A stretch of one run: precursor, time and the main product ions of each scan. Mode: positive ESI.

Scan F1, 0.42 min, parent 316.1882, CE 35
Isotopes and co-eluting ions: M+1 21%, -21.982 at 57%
(316.188, 100),
(298.293, 12),
(281.270, 9),
(88.076, 9),
(69.071, 8),
(62.982, 8),
(128.954, 7),
(206.024, 7),
(100.936, 7),
(113.113, 7),
(83.086, 7),
(241.217, 7),
(50.948, 6)

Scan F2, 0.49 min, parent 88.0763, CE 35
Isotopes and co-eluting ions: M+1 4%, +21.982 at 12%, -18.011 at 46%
(88.076, 100),
(70.066, 75),
(71.050, 5),
(76.088, 3),
(55.939, 3)

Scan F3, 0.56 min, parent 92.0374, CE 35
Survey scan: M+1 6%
(52.019, 100),
(92.037, 23),
(65.027, 15),
(66.022, 11),
(63.040, 9),
(71.925, 8)

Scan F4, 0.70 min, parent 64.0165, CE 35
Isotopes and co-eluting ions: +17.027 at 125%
(64.019, 100),
(61.730, 79),
(55.140, 74),
(54.059, 73)

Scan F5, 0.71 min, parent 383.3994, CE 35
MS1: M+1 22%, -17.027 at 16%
(193.133, 100),
(128.954, 29),
(313.175, 16),
(289.949, 15),
(113.049, 13),
(165.138, 13),
(218.964, 12),
(141.091, 12),
(143.910, 12)

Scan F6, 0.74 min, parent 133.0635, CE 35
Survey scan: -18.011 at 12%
(88.022, 100),
(57.054, 86),
(85.053, 83),
(104.986, 71)

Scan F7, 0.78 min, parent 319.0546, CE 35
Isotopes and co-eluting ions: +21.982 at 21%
(234.077, 100),
(144.993, 33),
(301.997, 12),
(128.954, 8),
(314.109, 8),
(112.074, 7),
(95.086, 6),
(86.873, 6),
(62.048, 5),
(206.947, 5),
(70.902, 5),
(63.038, 5),
(131.066, 4)

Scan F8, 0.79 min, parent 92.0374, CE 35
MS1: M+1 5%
(52.019, 100),
(65.027, 15),
(92.037, 12),
(66.022, 7),
(83.068, 5),
(71.891, 5)

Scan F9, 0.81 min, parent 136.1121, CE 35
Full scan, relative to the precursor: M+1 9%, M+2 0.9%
(136.112, 100),
(121.089, 2)

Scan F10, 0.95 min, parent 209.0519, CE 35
(145.009, 100),
(163.020, 95),
(153.110, 41),
(144.104, 26),
(70.891, 25),
(102.082, 25)

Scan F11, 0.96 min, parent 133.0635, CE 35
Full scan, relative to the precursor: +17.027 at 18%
(75.879, 100),
(81.010, 92),
(60.919, 89)

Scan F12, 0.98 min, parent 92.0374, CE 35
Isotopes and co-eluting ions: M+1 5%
(52.019, 100),
(65.027, 20),
(92.038, 12),
(77.038, 6)

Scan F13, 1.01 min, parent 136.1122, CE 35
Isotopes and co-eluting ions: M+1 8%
(136.112, 100),
(121.089, 2)

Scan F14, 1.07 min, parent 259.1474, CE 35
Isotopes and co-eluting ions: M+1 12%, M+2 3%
(217.159, 100),
(222.280, 67),
(231.174, 63),
(57.071, 49),
(171.117, 42),
(189.164, 42),
(175.112, 42),
(199.148, 39),
(67.059, 33),
(161.097, 33),
(72.888, 32),
(67.095, 29),
(241.856, 25),
(99.072, 25),
(102.011, 23)

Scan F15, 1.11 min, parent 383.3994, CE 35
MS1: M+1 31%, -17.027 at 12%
(193.134, 100),
(215.078, 66),
(215.065, 58),
(121.029, 36),
(313.176, 23),
(128.954, 20),
(204.213, 19),
(365.208, 19),
(72.880, 15),
(72.883, 14),
(72.926, 13),
(145.086, 13)

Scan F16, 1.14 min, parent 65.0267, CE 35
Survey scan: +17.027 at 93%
(65.027, 100),
(60.640, 38),
(57.878, 35),
(62.810, 32),
(52.799, 32),
(61.679, 29),
(51.346, 27),
(61.806, 26)

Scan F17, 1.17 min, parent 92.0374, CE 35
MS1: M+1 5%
(52.019, 100),
(65.027, 21),
(92.037, 14),
(61.460, 7),
(73.274, 7),
(54.452, 6),
(61.701, 6)

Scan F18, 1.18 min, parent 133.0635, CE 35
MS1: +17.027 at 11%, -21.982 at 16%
(105.070, 100),
(88.022, 79),
(116.943, 73),
(133.064, 71),
(127.084, 62),
(109.949, 62)

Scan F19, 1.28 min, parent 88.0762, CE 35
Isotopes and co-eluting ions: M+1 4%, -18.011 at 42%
(88.076, 100),
(70.066, 68),
(71.050, 6),
(72.999, 6),
(60.045, 3)

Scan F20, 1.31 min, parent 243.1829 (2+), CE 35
(243.183, 100),
(102.092, 93),
(302.196, 38),
(226.180, 34),
(123.117, 27),
(62.061, 13),
(193.139, 10),
(81.070, 10),
(83.086, 7),
(424.305, 6),
(180.175, 5),
(84.081, 5),
(345.239, 4),
(271.473, 4),
(184.889, 4),
(213.368, 4),
(184.170, 4),
(129.570, 4),
(85.066, 4),
(69.071, 4),
(118.652, 4),
(105.460, 4)

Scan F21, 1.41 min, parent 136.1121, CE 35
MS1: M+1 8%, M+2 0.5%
(136.112, 100),
(121.089, 2)

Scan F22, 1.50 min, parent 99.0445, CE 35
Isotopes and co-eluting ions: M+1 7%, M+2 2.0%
(99.045, 100),
(55.019, 68),
(58.066, 2),
(82.066, 2),
(57.045, 2)

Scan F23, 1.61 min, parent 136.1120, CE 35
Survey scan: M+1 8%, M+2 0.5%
(136.112, 100),
(121.089, 2)

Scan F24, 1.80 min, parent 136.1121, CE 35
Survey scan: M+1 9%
(136.112, 100),
(121.089, 2)

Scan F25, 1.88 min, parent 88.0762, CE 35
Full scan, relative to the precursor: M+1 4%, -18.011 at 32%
(88.076, 100),
(70.066, 68),
(71.050, 6),
(72.999, 5),
(66.937, 3)

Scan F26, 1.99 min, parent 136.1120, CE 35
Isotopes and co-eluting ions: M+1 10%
(136.112, 100),
(121.089, 2)

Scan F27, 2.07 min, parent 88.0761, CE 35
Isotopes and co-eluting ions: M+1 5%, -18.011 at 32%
(88.076, 100),
(70.066, 54),
(71.050, 5),
(77.057, 2),
(76.004, 2)

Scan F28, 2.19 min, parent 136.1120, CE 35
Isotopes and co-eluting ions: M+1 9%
(136.112, 100),
(121.089, 2)

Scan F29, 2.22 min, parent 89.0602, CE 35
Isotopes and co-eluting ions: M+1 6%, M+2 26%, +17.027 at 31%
(72.081, 100),
(72.045, 43),
(89.060, 39),
(55.055, 21),
(73.017, 10),
(71.069, 8),
(69.995, 8),
(72.984, 8),
(74.062, 8),
(70.024, 7),
(63.031, 7),
(73.012, 7)

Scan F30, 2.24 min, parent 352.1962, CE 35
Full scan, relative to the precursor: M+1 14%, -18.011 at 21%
(99.045, 100),
(120.081, 94),
(335.138, 86),
(95.086, 63),
(144.081, 63),
(289.128, 62),
(159.092, 61),
(288.204, 60),
(352.194, 57),
(185.044, 48),
(81.070, 45),
(208.123, 43),
(107.086, 42),
(335.296, 40),
(334.210, 38),
(167.107, 38),
(271.770, 37),
(249.779, 36),
(114.091, 35),
(103.990, 33),
(195.123, 33),
(214.841, 31)

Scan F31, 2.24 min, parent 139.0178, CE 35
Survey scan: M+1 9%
(121.040, 100),
(111.056, 70),
(56.966, 66),
(111.092, 60),
(93.070, 47),
(133.100, 44)

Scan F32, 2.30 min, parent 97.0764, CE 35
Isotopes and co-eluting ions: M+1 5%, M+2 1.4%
(97.076, 100),
(56.050, 4)

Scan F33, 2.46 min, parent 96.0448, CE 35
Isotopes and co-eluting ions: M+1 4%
(96.045, 100),
(68.050, 2)

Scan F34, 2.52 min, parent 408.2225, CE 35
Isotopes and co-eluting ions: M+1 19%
(195.123, 100),
(265.156, 97),
(261.800, 90),
(217.107, 86),
(67.060, 69)

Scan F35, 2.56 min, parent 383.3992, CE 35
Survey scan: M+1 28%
(215.076, 100),
(193.134, 49),
(313.176, 26),
(128.954, 12),
(379.695, 11),
(70.001, 11),
(339.854, 11),
(72.989, 10),
(204.187, 10),
(163.893, 10),
(149.939, 10),
(73.012, 10),
(76.044, 10),
(342.715, 10),
(362.010, 9),
(322.760, 9),
(72.966, 9),
(66.053, 9),
(116.068, 9),
(93.128, 9),
(73.000, 9)

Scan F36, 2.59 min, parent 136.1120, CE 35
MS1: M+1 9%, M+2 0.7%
(136.112, 100),
(121.089, 2)

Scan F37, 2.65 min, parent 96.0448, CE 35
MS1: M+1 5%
(96.045, 100),
(68.050, 2)

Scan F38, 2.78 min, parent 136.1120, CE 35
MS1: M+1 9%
(136.112, 100),
(121.089, 2)

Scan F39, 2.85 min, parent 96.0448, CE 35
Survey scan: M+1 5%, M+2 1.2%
(96.045, 100),
(68.050, 2)

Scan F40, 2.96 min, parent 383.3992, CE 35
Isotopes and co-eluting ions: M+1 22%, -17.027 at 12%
(193.134, 100),
(218.744, 51),
(313.176, 40),
(165.139, 21),
(228.844, 15),
(300.293, 15),
(72.894, 13),
(235.062, 12),
(50.073, 12),
(98.110, 12),
(73.023, 12),
(87.047, 11),
(62.005, 9)

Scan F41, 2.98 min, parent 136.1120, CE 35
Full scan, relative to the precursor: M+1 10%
(136.112, 100),
(121.089, 2)

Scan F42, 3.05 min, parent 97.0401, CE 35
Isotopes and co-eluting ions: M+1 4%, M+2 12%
(97.040, 100),
(69.045, 29),
(70.066, 1),
(56.050, 1),
(72.955, 1),
(69.904, 1),
(66.921, 1),
(72.910, 1)

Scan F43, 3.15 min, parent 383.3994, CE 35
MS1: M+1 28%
(193.134, 100),
(218.753, 32),
(313.176, 31),
(219.888, 17),
(127.062, 16),
(145.086, 16),
(134.970, 16),
(315.876, 16),
(246.008, 13),
(75.959, 12),
(109.941, 12),
(65.939, 11)

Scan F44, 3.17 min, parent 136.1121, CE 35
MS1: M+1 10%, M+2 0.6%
(136.112, 100),
(121.089, 2)

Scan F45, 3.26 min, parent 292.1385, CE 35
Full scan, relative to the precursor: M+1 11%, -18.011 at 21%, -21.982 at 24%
(218.980, 100),
(128.954, 35),
(107.916, 32),
(57.978, 27),
(120.877, 27),
(140.142, 25),
(60.039, 22)

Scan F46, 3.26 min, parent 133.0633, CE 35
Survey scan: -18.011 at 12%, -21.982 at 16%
(88.022, 100),
(133.064, 76),
(116.068, 56),
(78.948, 47)

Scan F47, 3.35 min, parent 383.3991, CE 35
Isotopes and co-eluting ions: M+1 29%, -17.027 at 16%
(193.133, 100),
(218.744, 36),
(313.176, 32),
(379.048, 14),
(129.089, 13),
(162.198, 12),
(280.942, 11),
(96.036, 11),
(66.983, 11),
(261.836, 11),
(148.968, 11),
(102.848, 11),
(270.759, 10)

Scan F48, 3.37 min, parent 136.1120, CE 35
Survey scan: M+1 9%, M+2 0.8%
(136.112, 100),
(121.089, 2)

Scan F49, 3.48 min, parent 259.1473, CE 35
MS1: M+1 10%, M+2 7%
(114.092, 100),
(217.159, 27),
(241.156, 26),
(231.174, 16),
(185.132, 10),
(224.128, 10),
(57.071, 10),
(147.117, 10),
(199.148, 8),
(173.132, 8),
(149.902, 8),
(182.172, 8),
(107.889, 8),
(213.164, 8),
(203.107, 7),
(161.096, 7),
(183.798, 7),
(61.933, 7),
(235.991, 7),
(175.017, 7),
(126.098, 7),
(96.055, 6)

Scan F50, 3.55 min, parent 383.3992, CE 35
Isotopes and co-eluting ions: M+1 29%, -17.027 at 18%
(193.133, 100),
(218.753, 48),
(313.176, 31),
(198.807, 15),
(126.973, 14),
(67.086, 14),
(110.041, 13),
(145.085, 13),
(87.114, 13),
(86.098, 12),
(72.914, 12)

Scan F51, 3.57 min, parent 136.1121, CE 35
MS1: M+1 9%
(136.112, 100),
(121.089, 2)

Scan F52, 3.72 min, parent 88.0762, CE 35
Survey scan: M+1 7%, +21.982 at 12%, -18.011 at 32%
(88.076, 100),
(70.066, 70),
(71.050, 6),
(53.039, 3),
(58.066, 3)

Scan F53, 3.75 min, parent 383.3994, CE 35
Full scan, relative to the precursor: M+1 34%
(193.134, 100),
(218.752, 49),
(313.175, 28),
(365.207, 24),
(128.953, 20),
(165.139, 20),
(379.142, 18),
(72.944, 17),
(303.157, 15),
(223.071, 15),
(364.864, 15),
(154.923, 14),
(148.811, 14),
(272.315, 13),
(145.942, 13),
(245.013, 13),
(72.936, 12),
(72.963, 12),
(173.003, 12)

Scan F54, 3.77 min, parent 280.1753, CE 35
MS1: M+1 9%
(215.065, 100),
(215.078, 76),
(149.023, 33),
(239.139, 18),
(148.142, 18),
(81.070, 17),
(72.982, 17),
(161.100, 17),
(178.146, 16),
(234.765, 16),
(61.889, 16),
(161.055, 16),
(72.939, 16),
(51.003, 15),
(57.964, 14),
(72.978, 14)

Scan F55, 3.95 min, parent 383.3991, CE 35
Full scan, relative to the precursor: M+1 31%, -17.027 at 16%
(193.134, 100),
(218.752, 53),
(313.176, 26),
(95.956, 16),
(379.157, 15),
(317.359, 14),
(72.989, 14),
(340.386, 14),
(144.915, 12),
(257.223, 12),
(97.853, 11),
(72.991, 11)

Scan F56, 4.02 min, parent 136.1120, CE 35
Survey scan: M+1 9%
(136.112, 100),
(121.089, 2)

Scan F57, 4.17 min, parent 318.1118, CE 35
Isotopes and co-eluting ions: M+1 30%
(290.091, 100),
(313.107, 85),
(295.096, 56),
(248.044, 39),
(254.033, 30),
(318.111, 26),
(288.075, 26),
(300.145, 26),
(270.279, 23),
(270.065, 23),
(128.954, 21),
(181.215, 19),
(70.066, 18),
(185.137, 16),
(226.107, 16),
(230.032, 14),
(119.884, 13),
(105.858, 13),
(66.016, 11)

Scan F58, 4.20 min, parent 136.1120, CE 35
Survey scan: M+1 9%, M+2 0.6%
(136.112, 100),
(121.089, 2)

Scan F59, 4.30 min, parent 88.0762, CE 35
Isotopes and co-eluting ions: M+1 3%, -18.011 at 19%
(88.076, 100),
(70.066, 40),
(71.050, 2),
(71.069, 2),
(74.039, 1),
(60.045, 1),
(72.999, 1)

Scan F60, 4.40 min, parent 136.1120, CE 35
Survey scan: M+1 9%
(136.112, 100),
(121.089, 2)

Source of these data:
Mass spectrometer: Q Exactive
Study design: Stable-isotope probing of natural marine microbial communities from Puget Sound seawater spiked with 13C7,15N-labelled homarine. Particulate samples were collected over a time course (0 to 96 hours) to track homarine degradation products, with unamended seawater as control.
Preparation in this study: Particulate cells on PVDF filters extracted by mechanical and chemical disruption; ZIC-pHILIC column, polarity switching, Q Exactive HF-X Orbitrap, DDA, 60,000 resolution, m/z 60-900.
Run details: run type: pooled QC; method: HILIC positive mode DDA; material: Marine particulate matter; chromatography: HILIC; SeQuant ZIC- pHILIC (150 x 2.1mm,5um)
Data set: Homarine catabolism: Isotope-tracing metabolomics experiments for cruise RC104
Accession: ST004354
